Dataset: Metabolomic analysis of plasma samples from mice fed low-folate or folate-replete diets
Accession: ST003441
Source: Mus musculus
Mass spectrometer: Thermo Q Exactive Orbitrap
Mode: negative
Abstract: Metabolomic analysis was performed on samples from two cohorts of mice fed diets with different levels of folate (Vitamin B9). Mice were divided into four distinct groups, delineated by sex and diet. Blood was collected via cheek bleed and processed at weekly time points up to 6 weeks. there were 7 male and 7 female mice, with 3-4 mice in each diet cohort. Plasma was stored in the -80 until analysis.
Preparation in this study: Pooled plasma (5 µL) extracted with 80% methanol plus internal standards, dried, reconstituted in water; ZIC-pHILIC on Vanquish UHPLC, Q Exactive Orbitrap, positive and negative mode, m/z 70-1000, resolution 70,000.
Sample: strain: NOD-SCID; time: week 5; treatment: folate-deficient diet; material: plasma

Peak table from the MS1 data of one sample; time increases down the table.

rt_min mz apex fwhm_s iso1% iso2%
1.83 257.213 9.2e4 6 - -
1.83 78.958 8.5e4 23 - -
1.83 493.314 8.3e4 23 - -
1.83 459.312 8.1e4 7 - -
1.83 79.957 7.7e4 21 - -
1.85 215.166 2.4e5 15 - -
1.85 127.897 1.5e5 46 - -
1.85 484.259 1.5e5 23 47 -
1.85 778.579 1.2e5 18 - -
1.85 98.509 1.2e5 6 - -
1.85 538.316 8.8e4 17 - -
1.85 464.315 8.5e4 10 - -
1.87 468.250 3.1e5 22 - -
1.87 269.140 2.9e5 8 - -
1.87 542.327 2.8e5 21 36 -
1.87 420.244 2.6e5 16 - -
1.87 301.072 2.1e5 10 - -
1.87 251.166 2.0e5 14 - -
1.87 429.302 1.4e5 13 - -
1.87 335.224 1.3e5 17 - -
1.87 315.255 1.3e5 10 - -
1.87 930.586 1.0e5 17 - -
1.87 454.285 8.6e4 15 - -
1.89 183.139 3.1e5 10 - -
1.89 608.359 3.0e5 20 - -
1.89 488.279 3.0e5 21 - -
1.89 578.312 2.7e5 21 37 -
1.89 250.145 2.6e5 10 - -
1.89 252.161 2.1e5 10 - -
1.89 187.134 2.0e5 15 - -
1.89 371.208 1.7e5 8 - -
1.89 904.574 1.7e5 15 - -
1.89 503.301 1.2e5 15 - -
1.89 631.348 9.8e4 9 - -
1.89 507.254 9.1e4 14 - -
1.89 447.289 7.1e4 17 - -
1.91 602.311 2.6e5 20 - -
1.91 579.392 2.1e5 21 - -
1.91 502.295 1.3e5 15 - -
1.91 249.150 1.1e5 23 - -
1.91 125.001 1.1e5 13 - -
1.91 504.309 1.1e5 17 - -
1.91 568.328 9.9e4 14 - -
1.91 199.134 9.8e4 27 - -
1.91 181.124 9.7e4 15 - -
1.91 287.223 9.6e4 5 - -
1.91 564.332 9.4e4 16 - -
1.91 542.309 8.7e4 16 - -
1.91 492.250 8.5e4 14 - -
1.91 224.179 7.5e4 6 - -
1.91 847.659 6.7e4 7 - -
1.91 139.084 6.3e4 12 - -
1.93 307.065 3.1e5 13 - -
1.93 520.342 2.8e5 20 45 -
1.93 407.221 2.3e5 21 - -
1.93 209.095 2.3e5 6 - -
1.93 329.192 1.9e5 29 - -
1.93 359.191 1.8e5 8 - -
1.93 211.134 1.5e5 15 - -
1.93 270.171 1.3e5 14 - -
1.93 365.141 1.3e5 10 - -
1.93 554.349 1.2e5 12 - -
1.93 262.145 1.2e5 7 - -
1.93 167.038 1.1e5 6 - -
1.93 860.608 9.8e4 16 - -
1.93 956.607 7.7e4 9 - -
1.93 910.558 6.9e4 7 - -
1.95 149.010 2.4e5 9 - -
1.95 149.097 2.4e5 10 - -
1.95 550.316 1.8e5 17 - -
1.95 540.332 1.6e5 18 - -
1.95 166.041 1.5e5 9 - -
1.95 381.204 1.2e5 41 - -
1.95 436.284 1.1e5 20 - -
1.95 932.604 1.1e5 12 - -
1.95 212.166 8.8e4 16 - -
1.97 492.310 2.6e5 25 - -
1.97 224.130 2.2e5 10 - -
1.97 496.282 1.7e5 30 - -
1.97 556.373 1.7e5 18 - -
1.97 462.273 1.5e5 22 - -
1.97 542.347 1.0e5 20 - -
1.97 512.270 8.4e4 8 - -
1.97 333.208 8.3e4 14 - -
1.97 357.229 7.6e4 8 - -
1.97 258.117 7.1e4 5 - -
1.97 455.219 7.0e4 14 - -
1.97 329.234 6.4e4 7 - -
1.98 125.900 2.6e5 9 - -
1.98 325.239 2.2e5 10 - -
1.98 555.315 2.1e5 17 - -
1.98 177.092 2.1e5 7 - -
1.98 419.257 1.8e5 33 - -
1.98 928.574 1.6e5 15 - -
1.98 556.292 1.6e5 17 - -
1.98 155.072 7.2e4 21 - -
2.00 559.336 2.6e5 21 - -
2.00 256.192 2.4e5 9 - -
2.00 431.219 1.7e5 18 - -
2.00 162.116 1.4e5 7 - -
2.00 214.182 1.2e5 9 - -
2.00 170.119 9.2e4 17 - -
2.00 201.114 8.8e4 17 - -
2.00 214.145 8.6e4 7 - -
2.02 245.049 2.5e5 9 - -
2.02 311.223 2.5e5 9 - -
2.02 203.129 1.5e5 8 - -
2.02 375.185 1.1e5 7 - -
2.02 528.295 1.1e5 14 - -
2.02 272.187 1.1e5 7 - -
2.04 159.103 2.7e5 13 - -
2.04 163.077 1.7e5 6 - -
2.04 237.081 7.9e4 7 - -
2.04 469.254 7.7e4 7 - -
2.04 187.089 6.9e4 7 - -
2.06 225.150 1.7e5 8 - -
2.06 187.098 1.2e5 13 - -
2.06 425.232 1.1e5 12 - -
2.06 341.282 8.6e4 12 - -
2.06 721.483 7.1e4 17 - -
2.06 321.193 7.0e4 6 - -
2.08 213.093 2.6e5 7 - -
2.08 309.208 2.2e5 8 - -
2.08 239.141 1.5e5 239 - -
2.08 225.008 1.5e5 8 - -
2.08 243.174 1.1e5 8 - -
2.08 154.100 8.2e4 6 - -
2.10 250.055 2.0e5 7 - -
2.10 583.258 1.7e5 9 - -
2.10 295.192 1.2e5 8 - -
2.10 307.192 8.7e4 10 - -
2.10 847.662 4.9e4 20 - -
2.12 405.266 1.4e5 9 - -
2.12 169.087 1.1e5 20 - -
2.12 313.120 1.1e5 8 - -
2.12 415.198 9.9e4 6 - -
2.12 207.067 9.3e4 5 - -
2.12 295.156 8.4e4 6 - -
2.12 297.208 6.6e4 7 - -
2.12 229.145 6.4e4 14 - -
2.12 239.093 5.4e4 8 - -
2.14 285.208 2.9e5 7 - -
2.14 173.119 2.2e5 6 - -
2.14 142.100 1.4e5 6 - -
2.14 195.030 1.1e5 8 - -
2.14 263.202 8.1e4 5 - -
2.14 209.119 6.3e4 7 - -
2.14 264.034 6.2e4 5 - -
2.14 196.098 6.0e4 11 - -
2.14 695.470 4.7e4 19 - -
2.16 215.111 2.9e5 6 - -
2.16 246.114 2.3e5 5 - -
2.16 142.070 2.2e5 5 - -
2.16 249.186 2.2e5 6 - -
2.16 376.227 2.1e5 7 - -
2.16 329.199 1.5e5 5 - -
2.16 212.130 1.4e5 5 - -
2.16 145.087 1.2e5 5 - -
2.16 184.098 9.1e4 5 - -
2.16 873.676 9.1e4 47 - -
2.16 245.140 8.9e4 8 - -
2.16 227.087 8.8e4 6 - -
2.16 153.092 8.4e4 17 - -
2.16 213.077 8.2e4 19 - -
2.16 240.124 7.0e4 7 - -
2.16 211.098 6.2e4 57 - -
2.18 256.156 3.1e5 6 - -
2.18 179.035 3.0e5 5 - -
2.18 269.176 2.6e5 5 - -
2.18 417.214 2.2e5 5 - -
2.18 241.085 2.1e5 5 - -
2.18 311.187 2.1e5 6 - -
2.18 380.258 2.0e5 7 - -
2.18 188.039 2.0e5 6 - -
2.18 325.203 2.0e5 7 - -
2.18 183.103 1.8e5 8 - -
2.18 127.077 1.8e5 7 - -
2.18 267.161 1.8e5 7 - -
2.18 301.166 1.8e5 5 - -
2.18 321.139 1.7e5 5 - -
2.18 601.325 1.4e5 5 - -
2.18 154.088 1.4e5 6 - -
2.18 244.156 1.4e5 6 - -
2.18 263.150 1.4e5 6 - -
2.18 271.192 1.3e5 6 - -
2.18 279.161 1.2e5 6 - -
2.18 175.098 1.2e5 5 - -
2.18 189.114 1.2e5 7 - -
2.18 279.103 1.2e5 3 - -
2.18 303.128 1.2e5 5 - -
2.18 200.057 1.0e5 7 - -
2.18 323.093 9.9e4 5 - -
2.18 166.052 9.8e4 12 - -
2.18 227.093 9.4e4 8 - -
2.18 297.171 9.4e4 8 - -
2.18 814.073 9.3e4 5 - -
2.18 229.156 9.3e4 7 - -
2.18 243.124 9.2e4 6 - -
2.18 171.067 9.2e4 232 - -
2.18 199.770 9.2e4 5 - -
